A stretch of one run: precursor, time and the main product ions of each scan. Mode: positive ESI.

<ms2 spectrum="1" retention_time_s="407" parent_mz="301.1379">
<mz_values>184.0733 104.1051 112.9884 162.9462 130.9986 180.9575 136.9322 198.9646 118.9241 105.0704 211.9754 210.9613 166.0663 253.9810 250.9422 104.1260 139.9691 121.0212 166.9333 229.1235 239.0126 222.0137 124.9999 165.0666 228.9819 143.0848 144.9788 161.1322 116.9855 111.9838 133.0337 161.9796 117.1060 135.9231 185.0797 189.0562</mz_values>
<intensity_values>1.00 0.75 0.49 0.37 0.36 0.28 0.27 0.26 0.22 0.21 0.20 0.20 0.19 0.19 0.18 0.18 0.18 0.17 0.17 0.17 0.17 0.17 0.17 0.16 0.16 0.16 0.16 0.16 0.15 0.15 0.14 0.14 0.14 0.14 0.14 0.14</intensity_values>
</ms2>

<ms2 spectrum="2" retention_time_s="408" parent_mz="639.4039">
<mz_values>639.4109 266.1765 151.0730 593.2132 364.2549 527.2281 334.8948 179.0856 434.8662 581.2125 508.7888 572.3740 608.3251 545.3170 184.0736 579.3400 637.3878 465.2311 263.9312 274.0757 464.2657 619.2759 470.2585 489.3384 315.1382 216.9270 279.1765 310.9480 511.2699 302.0633 582.3618 347.8933 544.3646 148.0018 514.2352 532.3725</mz_values>
<intensity_values>1.00 0.18 0.17 0.17 0.16 0.16 0.15 0.15 0.15 0.15 0.15 0.15 0.14 0.13 0.13 0.13 0.13 0.12 0.12 0.12 0.12 0.12 0.12 0.12 0.11 0.11 0.11 0.11 0.11 0.10 0.10 0.10 0.10 0.10 0.10 0.10</intensity_values>
</ms2>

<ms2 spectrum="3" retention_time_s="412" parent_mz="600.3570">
<mz_values>473.2960 532.3715 474.2986 104.1073 226.9401 475.3193 451.2545 179.0604 158.9608 47.0451 219.1766 514.8456 533.3693 444.2471 289.9339 330.9091 365.1949 343.8898 259.9225 531.8041 576.1931 221.0782 292.3211 495.2654 429.4599 473.4075 514.2136 285.0309 438.2314 416.8550 476.3210 513.2753 245.9496 278.8954 595.2030 368.0988</mz_values>
<intensity_values>1.00 0.68 0.36 0.29 0.18 0.17 0.12 0.11 0.11 0.10 0.10 0.10 0.10 0.10 0.09 0.09 0.09 0.09 0.08 0.08 0.08 0.07 0.07 0.07 0.07 0.07 0.07 0.07 0.07 0.07 0.07 0.07 0.07 0.07 0.07 0.06</intensity_values>
</ms2>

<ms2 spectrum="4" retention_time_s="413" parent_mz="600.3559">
<mz_values>473.2972 104.1072 532.3682 474.3073 262.9222 113.0217 534.3735 330.9023 365.2753 324.8912 292.9241 332.2541 532.2593 533.2561 220.9365 330.9277 352.8759 405.8283 200.9569 533.3766 569.3779 360.8688 471.2879 243.9316 475.3026 392.8634 452.2619 568.1154 576.8485 554.3907 205.1199 305.9167 226.9524 293.1387 288.9254 531.3369</mz_values>
<intensity_values>1.00 0.48 0.48 0.45 0.31 0.22 0.17 0.17 0.17 0.17 0.16 0.16 0.15 0.15 0.15 0.15 0.15 0.15 0.14 0.14 0.14 0.13 0.13 0.13 0.13 0.12 0.12 0.12 0.12 0.12 0.11 0.11 0.11 0.10 0.10 0.10</intensity_values>
</ms2>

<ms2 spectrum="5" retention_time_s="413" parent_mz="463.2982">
<mz_values>463.2987 111.0375 378.2719 107.9700 199.0880 337.1476 264.0105 276.2167 395.2694 171.1135 461.2663 339.0615 422.1751 434.2456 431.7608 395.2219 340.1250 259.9293 443.3085 311.0937 359.2374 377.1927 151.1089 156.0762 167.0661 110.0290 349.2439 215.0860 448.2037 459.4472 179.0606 422.2282 405.3113 435.2000 461.0996 375.2433</mz_values>
<intensity_values>1.00 0.13 0.13 0.12 0.12 0.12 0.12 0.11 0.11 0.11 0.11 0.10 0.10 0.10 0.10 0.10 0.09 0.09 0.09 0.09 0.09 0.09 0.08 0.08 0.08 0.08 0.08 0.07 0.07 0.07 0.07 0.07 0.07 0.07 0.06 0.06</intensity_values>
</ms2>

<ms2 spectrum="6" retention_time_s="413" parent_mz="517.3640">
<mz_values>517.3600 104.1056 255.1322 164.0088 460.2884 167.0713 95.0886 473.2990 449.3083 105.1107 253.1525 226.9549 243.9316 124.9956 346.2081 515.3522 449.1859 348.1773 451.8683 456.8615 362.2728 471.3138 168.9363 281.1037 346.2452 515.2844 184.0726 227.9489 496.3518 446.0953 157.9840 294.9236 513.2219 450.2073 350.2302 227.0694</mz_values>
<intensity_values>1.00 0.50 0.20 0.19 0.19 0.18 0.18 0.16 0.15 0.15 0.15 0.14 0.13 0.13 0.13 0.13 0.12 0.12 0.12 0.12 0.12 0.12 0.11 0.11 0.11 0.11 0.11 0.11 0.11 0.10 0.10 0.10 0.09 0.09 0.09 0.08</intensity_values>
</ms2>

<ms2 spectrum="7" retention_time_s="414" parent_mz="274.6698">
<mz_values>104.1076 184.0730 162.9468 112.9908 124.9988 192.9560 240.0288 198.9657 210.9654 228.9810 136.9333 172.9480 118.9218 254.9868 158.0382 207.0377 208.0000 154.9426 112.0152 185.0701 212.9491 230.9584 129.9890 226.0152 139.0310 167.0448 180.9566 131.0041 105.1151 113.9956 188.9683 99.9905 193.9747 194.9309 272.9989 259.1287</mz_values>
<intensity_values>1.00 0.74 0.57 0.57 0.39 0.38 0.34 0.32 0.31 0.28 0.28 0.26 0.26 0.25 0.23 0.22 0.22 0.20 0.19 0.19 0.19 0.19 0.18 0.18 0.18 0.18 0.17 0.17 0.16 0.16 0.16 0.16 0.16 0.15 0.15 0.15</intensity_values>
</ms2>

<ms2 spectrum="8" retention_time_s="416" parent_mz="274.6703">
<mz_values>104.1077 184.0725 136.9316 192.9557 210.9652 162.9479 112.9896 180.9561 226.0095 118.9198 139.0302 258.0394 254.9936 236.9810 131.0013 273.1646 154.9403 124.9988 244.0193 185.0755 216.9709 112.0150 212.9457 212.9697 181.9735 158.0394 114.0010 228.9784 130.0205 163.9528 260.1481 122.0190 211.0022 255.9918 99.9884 222.0134</mz_values>
<intensity_values>1.00 0.65 0.54 0.41 0.40 0.35 0.35 0.31 0.20 0.19 0.18 0.17 0.17 0.17 0.16 0.16 0.16 0.15 0.13 0.11 0.11 0.10 0.10 0.10 0.10 0.10 0.09 0.09 0.09 0.09 0.09 0.09 0.09 0.09 0.09 0.09</intensity_values>
</ms2>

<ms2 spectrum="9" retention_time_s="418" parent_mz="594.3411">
<mz_values>104.1082 594.3459 473.3045 481.2613 548.3373 496.7977 295.0585 226.9567 566.3790 324.8930 489.2639 222.0217 453.8784 451.2541 476.3019 105.1051 289.9291 507.2771 82.9805 356.9044 433.2284 469.1974 528.0648 533.3786 417.6994 397.1096 268.0338 497.4104 490.2735 252.8943 513.2427 163.0274 508.2906 532.3724 253.1412 288.0312</mz_values>
<intensity_values>1.00 0.21 0.15 0.14 0.14 0.13 0.12 0.12 0.12 0.11 0.11 0.11 0.11 0.11 0.11 0.10 0.10 0.10 0.10 0.10 0.10 0.10 0.10 0.10 0.09 0.09 0.09 0.09 0.09 0.09 0.09 0.08 0.08 0.08 0.08 0.08</intensity_values>
</ms2>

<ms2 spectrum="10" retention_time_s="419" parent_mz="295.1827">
<mz_values>184.0723 104.1074 192.9554 275.1672 212.9501 246.9917 112.9885 284.1850 228.9805 208.0051 151.0730 285.1875 253.1697 162.9448 182.0057 109.1005 131.0028 154.9432 255.0111 158.0361 163.9588 177.0831 185.0746 254.9893 163.0122 177.1307 210.9694 249.1106 125.0008 214.9188 293.1812 250.9390 176.0623 226.0192 90.9778</mz_values>
<intensity_values>1.00 0.83 0.60 0.56 0.49 0.47 0.46 0.45 0.39 0.34 0.33 0.33 0.31 0.30 0.30 0.30 0.29 0.28 0.28 0.27 0.27 0.27 0.26 0.26 0.25 0.25 0.25 0.25 0.24 0.24 0.24 0.24 0.23 0.23 0.23</intensity_values>
</ms2>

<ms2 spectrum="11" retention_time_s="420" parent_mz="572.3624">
<mz_values>513.3000 104.1070 514.2994 570.2890 129.9911 291.1564 110.1003 176.9820 372.8965 422.7000 236.9795 146.9840 538.3020 116.1107 248.0400 367.3180 264.1342 554.3596 165.0204 297.2428 360.8888 105.1069 301.1535 370.3260 370.8892 234.9953 354.3140 393.1920 516.3120 147.0128 429.1072 184.0758 531.2834 502.2501 513.3542 569.3292</mz_values>
<intensity_values>1.00 0.78 0.58 0.28 0.22 0.20 0.20 0.19 0.19 0.19 0.18 0.18 0.18 0.18 0.18 0.17 0.17 0.17 0.16 0.16 0.16 0.15 0.15 0.15 0.15 0.15 0.15 0.15 0.15 0.14 0.14 0.13 0.13 0.12 0.12 0.12</intensity_values>
</ms2>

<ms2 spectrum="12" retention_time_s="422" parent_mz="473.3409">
<mz_values>473.3474 271.1609 97.0651 169.1157 292.9017 258.2744 102.9697 369.8481 382.1817 188.9166 368.0018 458.3325 272.9171 457.2978 427.2549 434.2520 236.1382 329.2010 232.9258 171.0025 453.2212 471.2341 427.3207 261.1449 255.8365</mz_values>
<intensity_values>1.00 0.12 0.10 0.09 0.09 0.08 0.08 0.07 0.07 0.07 0.07 0.07 0.07 0.07 0.07 0.07 0.06 0.06 0.06 0.06 0.05 0.05 0.05 0.04 0.02</intensity_values>
</ms2>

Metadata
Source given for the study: Scleractinia
Mass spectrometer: maXis
Study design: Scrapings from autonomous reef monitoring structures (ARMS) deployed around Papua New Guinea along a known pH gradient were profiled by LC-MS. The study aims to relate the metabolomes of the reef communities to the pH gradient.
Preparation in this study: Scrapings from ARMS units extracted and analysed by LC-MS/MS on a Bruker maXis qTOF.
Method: maXis qTOF LC-MS
Material: ARMS unit scrapings
Setting: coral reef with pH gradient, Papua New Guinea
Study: Papua New Guinea pH gradient ARMS
